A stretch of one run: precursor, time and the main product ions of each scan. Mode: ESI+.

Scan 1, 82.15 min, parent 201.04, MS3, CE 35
114.898 3
117.211 2
143.012 51
145.110 5
159.129 8
170.982 100
172.952 38

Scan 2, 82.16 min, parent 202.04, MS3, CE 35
113.680 1
114.841 7
116.007 18
117.572 3
118.175 1
142.944 4
143.921 43
159.093 6
160.040 11
170.984 13
172.099 100
174.017 63

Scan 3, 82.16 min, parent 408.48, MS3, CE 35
225.185 100
226.084 29
238.067 24
239.371 19

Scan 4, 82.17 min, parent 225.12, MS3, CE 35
179.938 14
181.012 25
196.027 100
197.057 72

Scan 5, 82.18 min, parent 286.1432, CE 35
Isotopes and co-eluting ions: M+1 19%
135.007 2
172.985 1
200.978 100

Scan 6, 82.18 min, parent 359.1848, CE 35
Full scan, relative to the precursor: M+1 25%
122.916 2
149.071 3
162.993 4
213.160 10
231.124 9
249.089 100
341.373 5

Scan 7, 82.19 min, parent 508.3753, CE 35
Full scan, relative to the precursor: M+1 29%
180.822 13
184.200 19
240.071 40
317.111 1
366.832 2
381.063 2
398.134 2
412.354 2
423.433 2
425.286 2
433.099 2
448.989 3
466.428 1
476.306 100
477.331 2
481.297 2
490.453 17
491.273 3

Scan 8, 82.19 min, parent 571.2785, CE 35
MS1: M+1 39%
172.822 3
201.036 7
252.121 4
272.029 6
273.225 5
286.220 100
305.246 9
319.372 9
330.043 5
414.857 8
456.488 6
470.473 7
485.239 4
486.296 10
525.319 4
552.714 25
553.401 9
554.216 5

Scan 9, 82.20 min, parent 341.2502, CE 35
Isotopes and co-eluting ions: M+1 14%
121.079 1
134.989 3
143.059 1
146.999 2
149.032 1
177.039 1
187.091 2
203.103 1
217.086 2
231.108 2
245.226 1
247.306 4
297.304 1
299.257 2
305.216 3
313.308 1
323.264 100

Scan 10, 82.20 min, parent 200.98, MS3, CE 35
114.891 18
127.109 4
142.943 86
158.996 7
171.047 100
173.011 71
189.195 3

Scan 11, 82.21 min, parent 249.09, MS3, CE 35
106.952 4
121.103 3
123.013 26
133.089 2
139.024 3
143.048 1
144.973 4
146.951 4
149.047 45
161.010 2
163.042 57
175.019 7
184.975 3
189.162 15
203.139 1
213.084 38
221.045 2
231.126 100

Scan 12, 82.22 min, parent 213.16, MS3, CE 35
131.119 4
133.084 36
145.045 26
146.961 14
154.625 9
156.936 45
170.817 11
184.174 20
185.142 100
194.968 17
198.040 10

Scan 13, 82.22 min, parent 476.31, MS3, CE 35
227.013 8
278.985 6
285.233 16
341.291 7
372.328 23
389.083 4
390.261 30
414.306 9
430.392 20
448.222 45
458.378 100

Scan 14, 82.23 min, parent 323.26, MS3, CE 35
107.008 10
135.131 15
149.014 12
163.115 12
168.929 11
171.022 17
177.037 12
183.040 31
184.942 10
191.147 10
197.075 14
211.216 19
245.285 30
247.341 54
267.243 13
295.098 16
303.151 11
305.293 100

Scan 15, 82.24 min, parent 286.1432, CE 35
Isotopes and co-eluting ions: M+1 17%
134.995 3
172.993 2
200.990 100

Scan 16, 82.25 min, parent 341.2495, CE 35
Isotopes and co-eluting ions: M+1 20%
108.982 1
121.085 1
135.161 2
146.846 1
163.118 2
175.127 1
197.012 1
201.052 1
211.060 2
231.221 1
245.198 2
247.151 3
299.294 3
305.267 2
313.171 1
323.271 100
324.339 1

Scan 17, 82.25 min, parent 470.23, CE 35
182.132 16
249.297 34
308.122 25
311.279 18
317.164 17
347.283 18
357.341 20
369.306 18
372.212 18
378.780 21
405.194 52
409.831 20
411.347 25
434.382 28
435.123 34
452.325 100
454.401 66
456.118 20

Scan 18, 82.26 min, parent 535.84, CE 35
338.353 7
411.155 9
415.756 15
422.320 11
423.006 10
437.936 12
451.361 7
465.433 9
475.116 9
492.531 12
499.304 13
503.288 12
507.277 11
508.264 7
514.209 11
514.973 13
517.245 53
518.382 100

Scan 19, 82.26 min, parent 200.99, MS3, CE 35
114.980 16
127.042 1
142.922 58
159.050 19
170.929 100
172.949 67

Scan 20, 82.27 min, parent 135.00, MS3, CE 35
78.960 100
123.639 78

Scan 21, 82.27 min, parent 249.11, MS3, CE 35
107.038 3
121.003 3
123.031 27
133.074 2
139.063 3
144.909 3
147.035 1
149.001 60
155.060 3
156.956 1
160.830 3
162.964 60
175.054 7
177.194 1
188.913 9
203.197 2
213.110 58
231.071 100

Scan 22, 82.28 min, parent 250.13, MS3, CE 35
122.935 13
123.959 6
132.202 1
133.167 1
144.953 2
149.025 35
150.031 29
163.043 21
164.025 32
172.142 2
176.045 3
185.157 2
186.231 2
189.165 3
203.047 1
214.183 52
232.115 100

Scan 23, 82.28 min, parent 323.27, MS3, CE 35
108.824 8
120.996 17
143.051 8
149.031 17
154.991 8
169.044 17
183.130 21
189.082 8
193.024 6
195.152 9
213.120 9
223.080 12
226.978 6
245.374 22
247.283 27
267.211 14
305.304 100
307.338 6

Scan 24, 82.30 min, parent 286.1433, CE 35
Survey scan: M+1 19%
134.989 2
173.038 1
200.983 100

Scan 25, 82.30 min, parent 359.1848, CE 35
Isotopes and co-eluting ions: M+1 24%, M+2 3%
123.000 2
132.941 2
149.038 4
163.149 2
164.000 2
213.192 7
214.166 9
231.179 7
232.157 9
235.185 1
249.130 100
250.160 96
251.249 3
341.222 8
342.242 8
343.137 2

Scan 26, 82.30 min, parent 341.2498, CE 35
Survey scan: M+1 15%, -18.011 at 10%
121.036 1
123.056 2
135.015 2
146.944 2
148.897 2
161.025 2
211.250 1
217.129 1
230.999 2
241.183 3
243.152 1
247.310 6
271.290 2
295.346 1
305.329 3
313.310 2
323.294 100

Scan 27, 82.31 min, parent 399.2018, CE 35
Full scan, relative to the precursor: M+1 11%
185.065 1
219.078 2
227.172 1
271.258 5
283.190 5
286.207 100
297.307 3
311.329 2
313.324 3
339.213 3
342.413 1
345.872 1
353.175 4
357.845 2
366.159 2
367.047 2
381.291 19
382.161 2

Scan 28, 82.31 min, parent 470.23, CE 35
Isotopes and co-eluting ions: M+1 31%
174.974 15
212.225 21
309.355 43
357.180 17
377.206 14
382.308 18
389.151 19
399.082 17
405.127 26
407.265 17
411.316 23
438.982 45
441.427 22
451.216 27
452.268 100
453.106 36
456.444 36
461.409 29

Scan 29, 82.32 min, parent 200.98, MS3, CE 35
115.083 13
116.857 1
126.867 1
143.018 70
158.884 9
159.493 1
170.957 100
173.017 62

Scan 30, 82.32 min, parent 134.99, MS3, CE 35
91.406 100

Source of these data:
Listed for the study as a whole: food metagenome, blank sample
MS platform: LTQ-FT (Thermo Fisher Scientific)
Run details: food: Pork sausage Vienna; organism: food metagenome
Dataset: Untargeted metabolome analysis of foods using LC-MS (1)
